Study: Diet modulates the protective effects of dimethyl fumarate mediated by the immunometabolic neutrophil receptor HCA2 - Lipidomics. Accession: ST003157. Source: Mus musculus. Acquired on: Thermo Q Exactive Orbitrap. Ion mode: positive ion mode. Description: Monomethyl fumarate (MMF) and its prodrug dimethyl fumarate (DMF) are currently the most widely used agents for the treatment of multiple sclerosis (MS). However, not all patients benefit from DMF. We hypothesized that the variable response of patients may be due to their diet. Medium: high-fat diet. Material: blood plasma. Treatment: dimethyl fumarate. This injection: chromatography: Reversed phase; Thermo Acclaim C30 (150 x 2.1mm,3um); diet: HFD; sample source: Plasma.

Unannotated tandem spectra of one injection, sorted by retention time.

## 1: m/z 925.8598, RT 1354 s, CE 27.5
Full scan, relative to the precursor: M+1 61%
tall, >30%: 925.859 | medium, 10-30%: 91.951 | short, <10%: 71.086	102.873	348.702	350.910	464.701	539.551

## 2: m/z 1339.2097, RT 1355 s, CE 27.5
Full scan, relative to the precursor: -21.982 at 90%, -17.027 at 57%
tall, >30%: 170.953	201.863	220.161	311.986	316.230	357.741	803.012	957.914	1028.974

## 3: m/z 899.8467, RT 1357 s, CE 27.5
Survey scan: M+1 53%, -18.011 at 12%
tall, >30%: 91.951	899.846 | medium, 10-30%: 602.526 | short, <10%: 71.996	251.143	280.271	365.936	386.281	560.569

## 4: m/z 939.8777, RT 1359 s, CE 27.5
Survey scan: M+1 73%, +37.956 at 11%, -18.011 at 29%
tall, >30%: 91.953	939.864 | medium, 10-30%: 67.099	71.086	91.948	278.908	597.276	643.917

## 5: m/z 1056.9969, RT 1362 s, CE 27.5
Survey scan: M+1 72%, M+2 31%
tall, >30%: 91.951 | medium, 10-30%: 83.994	95.086	226.952	237.962	240.968	349.163	451.273	643.406	759.726

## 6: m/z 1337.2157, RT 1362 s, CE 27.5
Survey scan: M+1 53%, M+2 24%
tall, >30%: 92.482	131.603	249.202	400.639	961.301

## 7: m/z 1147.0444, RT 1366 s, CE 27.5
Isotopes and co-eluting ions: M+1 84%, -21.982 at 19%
tall, >30%: 91.950	109.102	156.197	219.970	223.277	504.918	825.767

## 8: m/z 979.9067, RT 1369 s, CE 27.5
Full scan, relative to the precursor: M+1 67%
tall, >30%: 91.952	979.906 | short, <10%: 109.101	158.172	276.848	330.920	701.355	706.618	821.614	938.237

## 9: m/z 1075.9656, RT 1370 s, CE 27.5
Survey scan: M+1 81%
tall, >30%: 91.953	1075.965 | medium, 10-30%: 286.298	400.279 | short, <10%: 130.082	134.063	151.080

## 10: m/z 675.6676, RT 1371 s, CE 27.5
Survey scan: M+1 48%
tall, >30%: 57.034	57.070	71.086	72.963	85.102	87.965	91.953	652.380

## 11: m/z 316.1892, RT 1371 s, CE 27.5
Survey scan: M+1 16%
tall, >30%: 316.189 | medium, 10-30%: 91.950 | short, <10%: 51.022	63.041	149.078	185.881	193.816	256.264	259.119	308.218

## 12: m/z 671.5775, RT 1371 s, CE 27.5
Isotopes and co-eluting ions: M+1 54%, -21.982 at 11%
tall, >30%: 80.008	98.876	107.105	129.160	140.925	169.208	241.970	303.230	332.788	515.438

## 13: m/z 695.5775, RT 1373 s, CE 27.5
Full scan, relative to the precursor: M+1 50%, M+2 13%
tall, >30%: 327.231	695.574 | medium, 10-30%: 91.951 | short, <10%: 69.926	150.065	243.175	400.065	572.643

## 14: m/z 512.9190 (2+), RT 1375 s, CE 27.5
tall, >30%: 91.948	91.954	194.799	271.857	284.089	330.484	817.847 | medium, 10-30%: 88.206	93.921

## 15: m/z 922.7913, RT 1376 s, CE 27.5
tall, >30%: 91.950 | medium, 10-30%: 77.029	87.943	121.102	511.795	736.784	779.602

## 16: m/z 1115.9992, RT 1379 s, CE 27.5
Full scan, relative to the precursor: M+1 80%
tall, >30%: 91.949	91.955	623.499	1115.995 | medium, 10-30%: 94.948	552.253	559.489	664.092	791.121

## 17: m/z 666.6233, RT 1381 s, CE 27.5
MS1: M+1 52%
tall, >30%: 91.951	392.045	578.038 | medium, 10-30%: 52.077	57.925	164.129	402.887	405.374	535.226	574.443

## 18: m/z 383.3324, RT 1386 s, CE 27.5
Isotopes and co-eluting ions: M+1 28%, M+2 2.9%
tall, >30%: 383.332 | short, <10%: 57.070	81.070	91.952	109.101	123.044	149.872	171.063	301.690

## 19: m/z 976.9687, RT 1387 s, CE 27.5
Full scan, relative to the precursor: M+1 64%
tall, >30%: 71.086	85.101	91.950	192.073	461.237	462.265	469.039	542.258	590.998	774.424

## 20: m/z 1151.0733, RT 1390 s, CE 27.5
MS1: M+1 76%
tall, >30%: 81.070	91.947	91.953	599.501	853.804 | medium, 10-30%: 160.885	296.963

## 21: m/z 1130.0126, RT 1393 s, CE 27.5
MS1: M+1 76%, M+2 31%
tall, >30%: 81.511	92.590	109.394	161.567	180.590	311.110	937.688

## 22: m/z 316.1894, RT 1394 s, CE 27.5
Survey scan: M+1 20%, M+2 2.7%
tall, >30%: 316.189 | short, <10%: 56.041	57.074	91.952	227.977	256.264	260.129

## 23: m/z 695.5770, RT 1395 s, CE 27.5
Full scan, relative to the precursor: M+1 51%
tall, >30%: 91.948	91.954	327.231	695.571 | medium, 10-30%: 93.009	114.136	132.105	202.953

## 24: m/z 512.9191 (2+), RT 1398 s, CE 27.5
tall, >30%: 89.060	91.949	91.955	206.529	266.499	299.701	440.117	509.986	558.512	765.613

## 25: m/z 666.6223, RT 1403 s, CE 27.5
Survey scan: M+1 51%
tall, >30%: 55.035	56.068	73.095	91.953	92.062	216.811	219.771	286.142

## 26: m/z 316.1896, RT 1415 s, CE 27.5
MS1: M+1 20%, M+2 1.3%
tall, >30%: 316.189 | short, <10%: 117.955	247.188	256.265	260.126

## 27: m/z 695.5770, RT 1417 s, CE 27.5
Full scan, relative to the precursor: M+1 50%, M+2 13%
tall, >30%: 91.951	327.230	695.576 | medium, 10-30%: 61.927	341.345	432.364	689.932

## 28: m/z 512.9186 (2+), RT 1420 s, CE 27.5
tall, >30%: 91.950	493.767	778.427

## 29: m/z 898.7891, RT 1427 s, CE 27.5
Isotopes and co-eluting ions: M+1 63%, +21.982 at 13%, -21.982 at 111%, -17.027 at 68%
tall, >30%: 91.951	221.834	258.232	262.867	601.518	726.188 | medium, 10-30%: 187.939	243.838

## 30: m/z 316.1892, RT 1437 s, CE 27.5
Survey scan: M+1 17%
tall, >30%: 316.190 | short, <10%: 91.952	256.266	260.127	302.242

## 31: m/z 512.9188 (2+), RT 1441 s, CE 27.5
tall, >30%: 75.471	91.950	91.955	140.249	154.151	211.459	240.967	266.932	328.314	881.447

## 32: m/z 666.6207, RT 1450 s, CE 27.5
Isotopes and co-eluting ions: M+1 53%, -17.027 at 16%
tall, >30%: 91.953	103.016	148.063	176.813	485.737	521.144 | medium, 10-30%: 73.970

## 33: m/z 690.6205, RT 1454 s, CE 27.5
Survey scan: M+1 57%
tall, >30%: 91.950	409.123 | medium, 10-30%: 99.110	99.981	101.994	127.128	219.815

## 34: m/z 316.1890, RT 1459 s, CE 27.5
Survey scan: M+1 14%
tall, >30%: 316.189 | short, <10%: 91.953	94.052	101.912	151.115	156.128	244.145	256.265	260.127

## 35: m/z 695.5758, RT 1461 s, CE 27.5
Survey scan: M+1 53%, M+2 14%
tall, >30%: 91.951	327.232	695.571 | medium, 10-30%: 62.961	207.930	232.151	431.359	635.714

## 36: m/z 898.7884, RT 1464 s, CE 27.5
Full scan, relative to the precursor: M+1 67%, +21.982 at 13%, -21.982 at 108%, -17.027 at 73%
tall, >30%: 91.947	91.954 | medium, 10-30%: 85.996	124.877	365.305	877.207

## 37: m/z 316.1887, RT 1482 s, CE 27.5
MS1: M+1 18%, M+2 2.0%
tall, >30%: 316.189 | short, <10%: 76.109	91.953	185.146	224.774	256.265	260.126

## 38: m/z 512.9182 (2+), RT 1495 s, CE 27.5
tall, >30%: 91.953	172.980	186.139	190.944	192.233	225.805	245.015	308.261	437.551	672.188

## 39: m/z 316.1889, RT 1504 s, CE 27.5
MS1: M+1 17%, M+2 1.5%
tall, >30%: 316.189 | short, <10%: 88.037	91.952	105.092	256.265	260.127

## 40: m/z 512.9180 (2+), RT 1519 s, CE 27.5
tall, >30%: 73.631	91.953	240.968	311.593	336.071	402.243	462.763	751.382	905.973	957.611

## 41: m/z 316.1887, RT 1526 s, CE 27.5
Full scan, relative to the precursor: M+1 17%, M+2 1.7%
tall, >30%: 316.189 | short, <10%: 91.949	99.034	242.820	244.143	256.265	260.127

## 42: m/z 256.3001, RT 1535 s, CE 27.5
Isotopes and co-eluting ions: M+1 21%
tall, >30%: 256.301 | short, <10%: 60.081

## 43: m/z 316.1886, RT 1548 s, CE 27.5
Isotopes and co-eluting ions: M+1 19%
tall, >30%: 316.189 | short, <10%: 62.917	91.954	127.025	256.263	260.127	306.884

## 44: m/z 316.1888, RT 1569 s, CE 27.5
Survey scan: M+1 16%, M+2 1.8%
tall, >30%: 316.190 | short, <10%: 70.967	83.910	91.954	135.099	190.881	191.081	256.265	260.127

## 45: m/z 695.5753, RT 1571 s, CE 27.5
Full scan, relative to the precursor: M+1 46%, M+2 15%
tall, >30%: 91.950	327.230	362.772	393.408	540.188	586.986	695.575 | medium, 10-30%: 54.029	55.039

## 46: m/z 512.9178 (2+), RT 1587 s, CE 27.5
tall, >30%: 73.469	86.031	91.949	91.954	103.220	129.063	179.579	449.367	482.375

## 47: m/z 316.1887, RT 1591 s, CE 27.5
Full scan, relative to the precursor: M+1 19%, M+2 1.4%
tall, >30%: 316.189 | short, <10%: 69.058	91.952	98.934	111.886	131.903	200.808	256.264	260.125	277.934

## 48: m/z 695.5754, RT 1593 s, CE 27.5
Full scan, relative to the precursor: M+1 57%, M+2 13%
tall, >30%: 91.949	91.954	190.981	200.008	215.929	275.152	298.073	327.230	403.654

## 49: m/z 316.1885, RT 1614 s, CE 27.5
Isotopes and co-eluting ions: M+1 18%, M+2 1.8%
tall, >30%: 316.189 | short, <10%: 57.008	91.949	91.954	170.178	256.265	260.127

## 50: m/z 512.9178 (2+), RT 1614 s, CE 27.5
tall, >30%: 86.968	90.086	91.950	98.741	158.966	171.320	240.968	408.396	415.162	459.052

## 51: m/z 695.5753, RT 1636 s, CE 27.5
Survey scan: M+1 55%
tall, >30%: 91.949	140.083	327.230	343.197	695.571

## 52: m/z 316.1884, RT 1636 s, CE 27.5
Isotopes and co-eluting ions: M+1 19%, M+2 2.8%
tall, >30%: 316.189 | short, <10%: 58.968	61.900	91.951	112.960	243.845	260.127	289.135

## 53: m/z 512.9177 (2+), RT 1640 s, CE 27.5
tall, >30%: 91.950	111.923	144.634	223.626	278.125	320.237	404.149	845.546

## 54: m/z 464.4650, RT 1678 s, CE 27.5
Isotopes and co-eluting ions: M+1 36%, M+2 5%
tall, >30%: 464.466 | short, <10%: 105.923	214.864	387.428

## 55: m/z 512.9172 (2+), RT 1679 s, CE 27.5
tall, >30%: 85.032	91.950	91.955	102.366	129.327	133.087	201.933 | medium, 10-30%: 82.528	90.977	103.248

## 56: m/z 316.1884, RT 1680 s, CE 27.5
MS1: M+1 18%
tall, >30%: 316.189 | short, <10%: 80.113	91.949	91.954	108.847	256.265

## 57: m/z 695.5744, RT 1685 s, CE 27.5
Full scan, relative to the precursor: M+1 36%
tall, >30%: 91.950	221.042	248.050	327.231	411.318	638.967

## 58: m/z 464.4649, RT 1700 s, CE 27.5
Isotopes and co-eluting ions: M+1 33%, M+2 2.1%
tall, >30%: 464.466 | medium, 10-30%: 91.951 | short, <10%: 60.004	72.877	100.101	148.973	204.938	233.255	239.200

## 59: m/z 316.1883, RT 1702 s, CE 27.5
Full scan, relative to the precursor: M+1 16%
tall, >30%: 316.189 | short, <10%: 52.977	62.054	68.917	124.913	256.264

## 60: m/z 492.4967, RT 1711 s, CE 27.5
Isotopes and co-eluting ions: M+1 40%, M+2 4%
tall, >30%: 492.499 | medium, 10-30%: 90.086	91.949	91.954	110.034	184.856	306.904

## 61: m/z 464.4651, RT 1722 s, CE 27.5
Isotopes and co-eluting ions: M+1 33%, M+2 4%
tall, >30%: 464.466 | medium, 10-30%: 91.950 | short, <10%: 131.949	169.887	196.250

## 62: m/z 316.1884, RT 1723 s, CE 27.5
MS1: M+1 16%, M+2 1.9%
tall, >30%: 316.189 | short, <10%: 91.953	256.263	260.127

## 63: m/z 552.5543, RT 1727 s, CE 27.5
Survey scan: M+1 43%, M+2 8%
tall, >30%: 492.498 | short, <10%: 463.023	492.429	552.548

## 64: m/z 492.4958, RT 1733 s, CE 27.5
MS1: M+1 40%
tall, >30%: 492.498 | medium, 10-30%: 91.949	91.954 | short, <10%: 52.977	65.029	194.919	223.826	295.012

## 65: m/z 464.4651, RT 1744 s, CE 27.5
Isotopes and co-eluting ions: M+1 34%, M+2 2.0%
tall, >30%: 464.466 | medium, 10-30%: 91.951 | short, <10%: 98.868	183.135	324.310	372.244	436.402

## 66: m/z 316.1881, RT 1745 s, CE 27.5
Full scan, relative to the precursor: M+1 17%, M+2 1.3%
tall, >30%: 316.189 | short, <10%: 88.926	91.949	256.264	260.126

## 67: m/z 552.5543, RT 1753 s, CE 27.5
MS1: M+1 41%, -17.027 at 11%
tall, >30%: 492.497 | short, <10%: 91.948	91.953	201.862

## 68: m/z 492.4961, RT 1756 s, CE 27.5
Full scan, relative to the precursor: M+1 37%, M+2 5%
tall, >30%: 492.496 | medium, 10-30%: 91.950 | short, <10%: 91.955	96.891	306.300	365.844	377.908

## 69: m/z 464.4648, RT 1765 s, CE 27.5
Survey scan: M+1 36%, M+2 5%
tall, >30%: 464.465 | medium, 10-30%: 91.952 | short, <10%: 52.403	53.656	55.546	56.404	62.505	72.223	240.634

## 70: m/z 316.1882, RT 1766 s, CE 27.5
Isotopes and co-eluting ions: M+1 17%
tall, >30%: 316.189 | short, <10%: 91.950	256.264	260.126

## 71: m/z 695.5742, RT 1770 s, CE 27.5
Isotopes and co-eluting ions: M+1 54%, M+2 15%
tall, >30%: 91.949	327.230 | medium, 10-30%: 201.065	205.992	285.020	349.287	695.575

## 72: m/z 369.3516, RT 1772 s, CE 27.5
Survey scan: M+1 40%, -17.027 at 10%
tall, >30%: 91.952	147.117	369.350 | medium, 10-30%: 107.125	144.154	216.816

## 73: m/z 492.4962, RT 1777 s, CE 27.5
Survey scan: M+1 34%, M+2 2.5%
tall, >30%: 492.498 | medium, 10-30%: 91.951 | short, <10%: 97.854	129.041	271.229	424.000

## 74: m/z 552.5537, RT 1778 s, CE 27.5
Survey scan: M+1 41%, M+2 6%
tall, >30%: 492.498 | short, <10%: 57.057	91.951	209.135	428.360	471.845	476.473

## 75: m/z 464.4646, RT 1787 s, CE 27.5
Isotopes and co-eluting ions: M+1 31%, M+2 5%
tall, >30%: 464.467 | medium, 10-30%: 91.953 | short, <10%: 52.074	62.966	85.937

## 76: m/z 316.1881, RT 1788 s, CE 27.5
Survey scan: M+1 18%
tall, >30%: 316.189 | short, <10%: 62.960	63.977	91.952	120.156	150.881	160.843	213.959	256.263	260.126

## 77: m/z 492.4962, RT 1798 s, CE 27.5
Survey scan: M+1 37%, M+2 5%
tall, >30%: 492.498 | medium, 10-30%: 91.950 | short, <10%: 62.906	63.009	66.929

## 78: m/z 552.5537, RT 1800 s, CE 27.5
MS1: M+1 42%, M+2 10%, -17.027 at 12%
tall, >30%: 492.497 | short, <10%: 76.075	91.950	91.955	107.073	149.182	176.909	363.873	374.178	492.569

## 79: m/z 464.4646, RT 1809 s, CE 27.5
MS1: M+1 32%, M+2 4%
tall, >30%: 464.466 | medium, 10-30%: 91.952 | short, <10%: 53.924	90.902	108.920	334.973

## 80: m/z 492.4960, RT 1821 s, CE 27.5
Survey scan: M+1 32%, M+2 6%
tall, >30%: 492.497 | medium, 10-30%: 91.949	91.954	340.225 | short, <10%: 123.033	204.007	443.285

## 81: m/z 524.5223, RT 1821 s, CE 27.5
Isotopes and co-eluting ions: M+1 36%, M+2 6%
tall, >30%: 464.466 | short, <10%: 91.948	91.954	92.053	159.057	195.018	256.003	464.403	472.151	517.901

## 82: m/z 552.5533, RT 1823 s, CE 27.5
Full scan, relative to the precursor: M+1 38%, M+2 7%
tall, >30%: 492.497 | short, <10%: 75.005	91.952	126.846	214.978	228.164	492.569

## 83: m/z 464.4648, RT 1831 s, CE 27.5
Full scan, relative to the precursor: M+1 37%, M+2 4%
tall, >30%: 464.467 | short, <10%: 60.353	81.465	91.583	91.952	188.350	194.324	194.432	254.534

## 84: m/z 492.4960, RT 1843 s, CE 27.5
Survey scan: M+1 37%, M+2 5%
tall, >30%: 492.499 | medium, 10-30%: 91.951 | short, <10%: 62.914	76.965	80.950	108.951

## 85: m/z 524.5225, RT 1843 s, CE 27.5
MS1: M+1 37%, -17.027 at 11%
tall, >30%: 464.466 | short, <10%: 91.950	195.134	223.128	391.737	517.395

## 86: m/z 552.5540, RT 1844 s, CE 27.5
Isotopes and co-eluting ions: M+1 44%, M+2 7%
tall, >30%: 492.497 | short, <10%: 91.950	91.955	166.793	302.866	372.893	404.950	552.548

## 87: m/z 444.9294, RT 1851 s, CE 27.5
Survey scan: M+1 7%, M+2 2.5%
tall, >30%: 75.027	76.026	80.914	90.977	91.953	222.058

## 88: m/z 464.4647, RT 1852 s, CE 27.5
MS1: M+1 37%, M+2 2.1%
tall, >30%: 464.466 | short, <10%: 95.114	109.108	169.959

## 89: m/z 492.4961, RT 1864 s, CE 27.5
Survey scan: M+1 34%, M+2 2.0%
tall, >30%: 492.498 | medium, 10-30%: 91.949	91.955 | short, <10%: 52.037	175.178	327.316

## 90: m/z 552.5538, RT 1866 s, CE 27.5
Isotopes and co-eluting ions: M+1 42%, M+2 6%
tall, >30%: 492.498 | short, <10%: 54.952	77.013	91.952	225.225	332.828	398.806	401.044

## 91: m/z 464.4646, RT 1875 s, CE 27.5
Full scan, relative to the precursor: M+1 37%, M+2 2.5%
tall, >30%: 464.466 | medium, 10-30%: 91.954 | short, <10%: 91.949	132.005	200.990	248.232

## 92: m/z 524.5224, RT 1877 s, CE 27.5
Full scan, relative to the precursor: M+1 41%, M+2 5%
tall, >30%: 464.466 | short, <10%: 62.089	90.866	91.953	198.065	226.281	289.968	340.908	464.522	477.765

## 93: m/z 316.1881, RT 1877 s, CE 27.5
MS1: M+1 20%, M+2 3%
tall, >30%: 316.189 | short, <10%: 59.008	69.985	91.950	117.156	219.081

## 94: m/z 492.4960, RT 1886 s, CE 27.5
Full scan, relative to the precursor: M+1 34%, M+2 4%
tall, >30%: 492.497 | medium, 10-30%: 91.951 | short, <10%: 144.999	244.751	250.102

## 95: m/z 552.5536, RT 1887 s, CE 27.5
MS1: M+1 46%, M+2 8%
tall, >30%: 492.498 | short, <10%: 51.998	91.950	155.853	278.953	346.702	552.552

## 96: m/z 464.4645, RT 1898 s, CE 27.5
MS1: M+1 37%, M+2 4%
tall, >30%: 464.465 | short, <10%: 52.014	71.074	91.953	107.030

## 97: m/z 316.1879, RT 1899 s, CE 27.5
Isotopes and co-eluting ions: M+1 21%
tall, >30%: 316.189 | short, <10%: 155.830	200.891	206.761	256.264	260.126

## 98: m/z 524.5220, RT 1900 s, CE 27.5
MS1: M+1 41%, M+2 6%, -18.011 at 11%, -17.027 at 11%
tall, >30%: 464.466 | short, <10%: 59.037	82.951	91.951	136.012	147.028	153.905	201.124	360.842	405.832

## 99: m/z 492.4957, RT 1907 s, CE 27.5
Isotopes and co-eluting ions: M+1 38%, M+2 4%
tall, >30%: 492.497 | medium, 10-30%: 91.949 | short, <10%: 115.928	120.846	267.098	346.969	375.787

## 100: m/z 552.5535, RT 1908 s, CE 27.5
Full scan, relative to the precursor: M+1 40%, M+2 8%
tall, >30%: 492.497 | short, <10%: 66.905	89.923	91.948	91.953	162.883	492.559

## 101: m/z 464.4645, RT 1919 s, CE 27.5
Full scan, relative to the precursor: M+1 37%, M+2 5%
tall, >30%: 464.466 | short, <10%: 91.953	179.906	257.949

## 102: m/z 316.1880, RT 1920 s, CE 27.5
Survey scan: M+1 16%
tall, >30%: 316.189 | short, <10%: 91.953	115.983	137.947	231.807	256.265

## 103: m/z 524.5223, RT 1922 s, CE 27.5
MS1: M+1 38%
tall, >30%: 464.466 | short, <10%: 91.950	95.896	122.893	319.255	329.134	354.415	465.859	485.226

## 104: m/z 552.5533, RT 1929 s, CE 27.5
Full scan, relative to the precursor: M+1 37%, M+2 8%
tall, >30%: 492.497 | short, <10%: 51.972	67.084	91.951	117.154	195.833	284.187	537.619

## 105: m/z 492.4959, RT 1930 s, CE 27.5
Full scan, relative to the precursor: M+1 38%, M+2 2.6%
tall, >30%: 492.498 | medium, 10-30%: 91.952 | short, <10%: 62.048	240.772

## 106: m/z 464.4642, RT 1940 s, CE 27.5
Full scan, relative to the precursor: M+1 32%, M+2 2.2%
tall, >30%: 464.467 | medium, 10-30%: 91.954 | short, <10%: 91.942	91.949	96.971	145.954	164.947

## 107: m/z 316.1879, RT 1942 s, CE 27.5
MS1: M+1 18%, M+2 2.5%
tall, >30%: 316.189 | short, <10%: 57.060	91.949	91.954	214.108	237.014	244.144	256.265	260.128	265.126

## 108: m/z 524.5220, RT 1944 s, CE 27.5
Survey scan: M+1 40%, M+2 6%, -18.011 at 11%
tall, >30%: 464.466 | short, <10%: 80.041	91.949	91.954	96.870	98.002	360.844	473.037

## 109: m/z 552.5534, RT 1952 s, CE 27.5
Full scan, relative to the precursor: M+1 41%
tall, >30%: 492.498 | short, <10%: 59.059	71.942	91.950	92.053	150.985	200.189	490.360

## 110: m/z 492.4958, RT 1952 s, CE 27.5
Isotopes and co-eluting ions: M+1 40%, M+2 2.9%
tall, >30%: 492.497 | medium, 10-30%: 91.949 | short, <10%: 53.045	91.954	352.166	385.844

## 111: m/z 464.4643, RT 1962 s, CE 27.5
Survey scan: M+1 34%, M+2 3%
tall, >30%: 464.466 | medium, 10-30%: 91.952 | short, <10%: 70.064	120.048	408.976

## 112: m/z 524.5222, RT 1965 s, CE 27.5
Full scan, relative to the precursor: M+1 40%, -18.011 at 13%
tall, >30%: 464.466 | short, <10%: 59.049	75.034	91.948	91.954	111.058	128.985	298.055	405.836

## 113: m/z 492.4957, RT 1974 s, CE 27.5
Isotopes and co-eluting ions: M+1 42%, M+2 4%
tall, >30%: 492.498 | medium, 10-30%: 91.951 | short, <10%: 54.722	107.711	185.471	219.373	286.690

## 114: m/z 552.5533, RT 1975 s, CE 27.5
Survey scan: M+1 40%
tall, >30%: 492.498 | short, <10%: 91.948	91.953	244.239	492.559

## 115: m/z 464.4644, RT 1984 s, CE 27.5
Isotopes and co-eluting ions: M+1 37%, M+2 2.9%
tall, >30%: 464.466 | medium, 10-30%: 91.951 | short, <10%: 51.607	54.242	125.367	150.746	256.216

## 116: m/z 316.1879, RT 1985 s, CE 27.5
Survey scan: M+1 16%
tall, >30%: 316.189 | short, <10%: 60.926	66.927	91.949	103.115	256.264	260.127

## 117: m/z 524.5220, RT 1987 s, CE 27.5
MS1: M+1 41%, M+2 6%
tall, >30%: 464.466 | short, <10%: 64.063	64.944	91.952	101.888	405.838	423.849	435.735

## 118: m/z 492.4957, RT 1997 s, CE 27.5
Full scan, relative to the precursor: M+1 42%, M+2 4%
tall, >30%: 492.497 | medium, 10-30%: 91.953 | short, <10%: 82.969	109.881	408.787
